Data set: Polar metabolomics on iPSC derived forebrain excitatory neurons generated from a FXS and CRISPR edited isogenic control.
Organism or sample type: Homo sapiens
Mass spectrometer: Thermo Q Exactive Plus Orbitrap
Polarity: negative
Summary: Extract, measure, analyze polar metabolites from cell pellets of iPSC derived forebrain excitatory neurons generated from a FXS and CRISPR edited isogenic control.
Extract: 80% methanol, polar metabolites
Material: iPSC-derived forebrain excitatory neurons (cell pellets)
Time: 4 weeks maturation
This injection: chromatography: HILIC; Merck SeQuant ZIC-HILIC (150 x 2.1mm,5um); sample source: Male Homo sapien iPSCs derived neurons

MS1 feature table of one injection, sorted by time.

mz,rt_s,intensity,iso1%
126.055,5,5.4e4,-
139.006,6,5.5e4,-
134.059,8,5.5e4,-
185.070,9,4.7e4,-
178.081,9,4.4e4,-
174.030,9,4.4e4,-
163.025,9,3.9e4,-
211.097,11,6.1e4,-
115.002,11,6.0e4,-
144.044,11,4.2e4,-
165.018,11,3.7e4,-
152.038,12,7.9e4,-
166.017,12,6.4e4,-
85.039,12,5.7e4,-
93.019,12,5.0e4,-
214.092,12,4.9e4,-
91.012,12,4.3e4,-
145.059,14,5.9e4,-
171.030,14,5.1e4,-
106.075,14,3.7e4,-
121.028,15,2.2e5,-
168.049,15,7.4e4,-
147.075,15,4.1e4,-
92.974,15,3.4e4,-
106.043,17,1.1e5,-
94.037,18,4.4e4,-
165.018,18,3.5e4,-
137.939,20,3.8e4,-
185.154,20,3.5e4,-
143.070,21,3.4e4,-
115.039,24,5.1e4,-
163.025,24,5.0e4,-
95.979,24,4.9e4,-
96.959,24,4.3e4,-
167.107,24,3.3e4,-
194.056,25,6.2e4,-
176.065,25,5.4e4,-
201.041,25,5.3e4,-
125.054,25,5.0e4,-
192.041,25,4.6e4,-
174.086,25,4.5e4,-
181.072,25,4.3e4,-
211.081,25,4.2e4,-
185.070,25,4.2e4,-
188.065,25,4.0e4,-
166.025,25,3.8e4,-
147.019,25,3.5e4,-
165.066,25,3.1e4,-
192.066,27,3.5e4,-
207.139,27,3.5e4,-
122.966,28,4.6e4,-
221.067,28,4.2e4,-
130.929,28,3.8e4,-
158.081,28,3.1e4,-
71.012,31,3.5e4,-
172.957,33,6.2e4,-
135.044,33,4.4e4,-
181.072,33,3.3e4,-
199.081,34,6.9e4,-
148.014,34,6.8e4,-
192.088,34,6.4e4,-
157.086,34,4.3e4,-
92.974,34,3.6e4,-
244.095,34,3.4e4,-
171.102,36,5.3e4,-
147.075,36,4.4e4,-
254.076,36,4.0e4,-
164.057,37,7.4e4,-
155.045,37,6.9e4,-
179.093,37,6.9e4,-
194.056,37,6.3e4,-
207.052,37,5.2e4,-
188.046,37,5.2e4,-
219.052,37,4.5e4,-
182.056,37,4.4e4,-
136.039,37,4.2e4,-
94.037,37,4.0e4,-
174.030,39,5.3e4,-
107.031,39,4.8e4,-
151.014,39,4.2e4,-
96.019,39,4.0e4,-
112.014,39,3.9e4,-
151.039,40,4.7e4,-
185.154,40,4.1e4,-
197.057,43,7.8e4,-
141.020,43,6.6e4,-
93.019,43,6.1e4,-
201.041,43,5.9e4,-
175.098,43,5.5e4,-
192.041,43,4.9e4,-
173.065,43,4.7e4,-
221.068,43,4.7e4,-
203.076,43,4.5e4,-
185.057,43,4.4e4,-
126.055,43,4.1e4,-
154.025,43,3.8e4,-
235.083,43,3.5e4,-
106.048,44,9.3e4,-
96.044,44,7.5e4,-
188.082,44,6.3e4,-
176.065,44,6.2e4,-
123.038,44,6.0e4,-
175.025,44,5.9e4,-
214.092,44,4.6e4,-
135.044,44,4.6e4,-
163.050,44,4.3e4,-
170.071,46,7.0e4,-
125.054,46,4.4e4,-
197.046,46,4.0e4,-
219.088,47,8.9e4,-
207.052,47,5.3e4,-
91.012,47,4.8e4,-
190.081,47,4.7e4,-
224.057,47,4.5e4,-
134.059,47,4.4e4,-
224.069,47,4.2e4,-
92.974,47,3.7e4,-
151.025,47,3.1e4,-
242.116,47,3.1e4,-
126.055,49,3.9e4,-
158.081,50,3.1e4,-
148.014,52,3.9e4,-
160.014,52,3.6e4,-
151.039,53,4.8e4,-
112.984,53,4.0e4,-
204.052,53,3.5e4,-
115.002,56,8.8e4,-
135.044,56,5.6e4,-
130.929,56,4.8e4,-
85.998,57,3.2e4,-
107.039,59,4.8e4,-
182.056,59,4.7e4,-
208.062,59,4.4e4,-
94.037,59,4.3e4,-
178.081,59,4.3e4,-
207.052,59,4.2e4,-
76.987,60,8.7e4,-
73.016,60,8.5e4,-
124.059,60,6.2e4,-
206.068,60,5.3e4,-
151.014,60,5.1e4,-
166.025,60,4.3e4,-
126.055,60,3.9e4,-
124.014,62,8.3e4,-
109.051,62,7.5e4,-
84.044,62,7.4e4,-
192.077,62,6.5e4,-
99.055,62,6.4e4,-
112.003,62,6.3e4,-
85.003,62,6.0e4,-
163.069,62,5.7e4,-
107.031,62,5.0e4,-
188.046,62,4.8e4,-
152.038,62,4.7e4,-
173.057,62,4.5e4,-
171.030,62,4.1e4,-
107.060,63,6.5e4,-
83.032,63,5.9e4,-
96.019,63,3.8e4,-
185.154,63,3.4e4,-
153.066,66,5.1e4,-
178.025,66,4.2e4,-
153.041,66,3.7e4,-
164.057,68,7.1e4,-
122.966,68,6.1e4,-
186.067,68,5.9e4,-
160.087,68,5.9e4,-
245.115,68,5.5e4,-
175.098,68,5.4e4,-
190.081,68,5.4e4,-
144.043,68,5.2e4,-
162.041,68,5.1e4,-
174.049,68,4.5e4,-
139.006,68,4.4e4,-
143.070,68,4.3e4,-
211.062,68,4.3e4,-
233.068,68,4.2e4,-
167.045,68,4.1e4,-
247.095,68,3.4e4,-
133.065,71,1.0e5,-
112.984,71,4.6e4,-
136.039,71,4.3e4,-
208.062,72,7.0e4,-
124.039,72,6.0e4,-
151.014,72,5.1e4,-
198.041,72,4.8e4,-
103.029,72,4.4e4,-
161.035,72,3.4e4,-
165.018,73,4.1e4,-
160.014,73,3.7e4,-
163.014,73,3.6e4,-
157.086,75,3.8e4,-
151.039,76,5.2e4,-
175.025,76,4.3e4,-
112.003,76,4.2e4,-
90.970,76,3.9e4,-
192.066,76,3.7e4,-
209.068,76,3.5e4,-
145.059,76,3.4e4,-
172.957,78,6.8e4,-
148.070,78,6.3e4,-
173.065,78,5.0e4,-
126.055,78,4.7e4,-
179.093,78,4.6e4,-
197.046,78,3.7e4,-
106.005,78,3.2e4,-
126.066,78,3.2e4,-
119.048,79,8.5e4,-
76.987,79,8.3e4,-
134.059,79,6.4e4,-
129.045,79,5.7e4,-
214.092,79,4.9e4,-
204.052,79,4.3e4,-
225.078,79,3.8e4,-
221.104,81,5.3e4,-
71.012,81,4.5e4,-
160.014,81,4.1e4,-
178.025,82,3.4e4,-
99.925,84,4.9e4,-
117.020,87,2.2e5,-
152.082,87,6.6e4,-
84.044,87,4.7e4,-
190.081,87,4.6e4,-
204.052,87,4.5e4,-
188.065,87,4.4e4,-
85.003,87,4.2e4,-
90.970,87,4.1e4,-
127.014,87,4.0e4,-
166.025,87,3.6e4,-
112.998,87,3.4e4,-
185.154,88,4.8e4,-
161.035,88,3.2e4,-
137.939,89,5.2e4,-
93.019,89,4.5e4,-
217.109,89,4.2e4,-
125.054,89,3.9e4,-
113.023,89,3.1e4,-
117.927,91,5.4e4,-
139.006,91,3.7e4,-
135.049,91,3.2e4,-
171.102,92,4.6e4,-
106.036,95,8.6e4,-
106.043,95,7.5e4,-
215.104,95,7.5e4,-
93.027,95,7.5e4,-
83.032,95,5.9e4,-
164.057,95,5.9e4,-
174.086,95,5.4e4,-
208.062,95,5.0e4,-
211.081,95,4.6e4,-
110.071,95,4.6e4,-
99.055,95,4.3e4,-
124.039,95,3.9e4,-
194.056,95,3.9e4,-
202.109,95,3.4e4,-
117.020,97,2.2e5,-
136.998,97,6.4e4,-
217.084,97,6.3e4,-
130.929,97,5.0e4,-
166.017,98,6.0e4,-
72.008,101,7.1e4,-
201.041,101,6.4e4,-
145.059,101,5.5e4,-
192.088,101,5.2e4,-
194.056,101,4.9e4,-
151.014,101,4.6e4,-
207.052,101,4.4e4,-
148.014,101,4.2e4,-
181.051,103,7.0e4,-
168.077,103,5.8e4,-
179.093,103,5.7e4,-
93.019,103,5.5e4,-
76.987,103,5.4e4,-
190.081,103,5.2e4,-
186.067,103,5.2e4,-
215.057,103,5.1e4,-
214.092,103,4.9e4,-
84.044,103,4.8e4,-
163.025,103,4.6e4,-
85.003,103,4.5e4,-
198.041,103,4.5e4,-
185.057,103,4.4e4,-
147.075,103,4.3e4,-
162.041,103,4.1e4,-
174.049,103,4.1e4,-
182.056,103,3.8e4,-
160.014,103,3.8e4,-
157.086,103,3.6e4,-
91.012,104,4.7e4,-
134.059,104,3.9e4,-
170.996,105,1.1e5,-
152.038,105,4.9e4,-
192.041,105,4.6e4,-
248.973,105,4.4e4,-
135.044,107,4.6e4,-
136.039,107,3.3e4,-
419.279,110,1.0e5,-
747.520,110,9.8e4,-
786.530,111,1.5e5,53
393.769,111,8.6e4,52
141.020,111,8.1e4,-
858.526,111,6.9e4,-
417.769,111,5.8e4,-
160.087,111,4.7e4,-
262.085,111,4.1e4,-
337.204,112,7.1e4,-
409.405,112,4.2e4,-
451.452,112,3.9e4,-
309.174,113,2.0e5,17
418.777,113,1.8e5,25
883.536,113,1.7e5,74
748.529,113,1.6e5,-
760.515,113,1.5e5,39
764.525,113,1.4e5,64
341.270,113,1.0e5,-
776.560,113,8.7e4,-
738.509,113,8.2e4,-
405.769,113,7.6e4,53
367.358,113,5.7e4,-
256.121,113,4.4e4,-
321.211,113,4.4e4,-
188.046,113,3.8e4,-
353.200,113,1.4e5,18
404.761,113,8.8e4,67
479.375,113,4.1e4,-
441.252,113,3.7e4,-
392.761,113,3.3e4,-
279.162,114,1.9e5,26
722.514,114,1.8e5,-
277.185,114,1.8e5,-
421.227,114,1.6e5,22
716.525,114,1.6e5,-
369.301,114,1.2e5,32
70.816,114,9.2e4,-
88.039,114,5.8e4,-
473.401,114,5.1e4,-
543.442,114,5.1e4,-
563.525,114,4.4e4,-
365.197,114,3.9e4,-
429.374,114,3.7e4,-
314.247,114,1.5e5,-
317.139,114,1.0e5,34
305.215,114,4.9e4,-
309.153,114,4.6e4,-
688.493,114,4.0e4,-
279.127,116,2.1e5,24
134.894,116,1.5e5,-
267.144,116,1.3e5,-
84.942,116,7.9e4,-
108.044,116,7.1e4,-
381.265,116,6.8e4,-
250.085,116,5.8e4,-
263.105,116,5.8e4,-
315.137,116,4.0e4,-
535.521,116,2.2e5,42
572.482,116,1.4e5,31
562.521,116,1.1e5,-
534.490,116,1.1e5,36
522.490,116,1.1e5,36
239.060,116,1.0e5,-
282.252,116,8.8e4,-
327.181,116,7.2e4,-
327.254,116,5.3e4,-
250.153,116,4.4e4,-
474.286,116,3.4e4,-
469.282,116,3.3e4,-
870.587,117,1.9e5,57
599.501,117,1.5e5,48
286.215,117,1.4e5,-
563.553,117,1.2e5,38
248.582,117,1.1e5,-
287.106,117,9.8e4,-
223.028,117,9.8e4,-
508.474,117,9.3e4,-
187.073,117,8.6e4,-
367.249,117,7.8e4,-
313.079,117,7.0e4,-
550.521,117,6.6e4,39
627.532,117,5.2e4,-
313.174,117,5.2e4,-
441.286,117,4.4e4,-
341.180,117,4.1e4,-
645.451,117,1.1e5,-
281.141,117,8.3e4,-
399.158,117,7.3e4,-
383.244,117,6.3e4,-
299.223,117,6.1e4,-
368.317,117,5.8e4,-
425.291,117,5.2e4,-
381.230,117,5.2e4,-
353.270,117,4.9e4,-
409.296,117,4.5e4,-
339.254,117,4.1e4,-
598.517,117,4.0e4,-
628.536,117,3.5e4,-
365.234,117,3.4e4,-
165.040,118,1.6e5,-
307.204,118,1.5e5,-
844.571,118,1.4e5,-
305.189,118,1.4e5,-
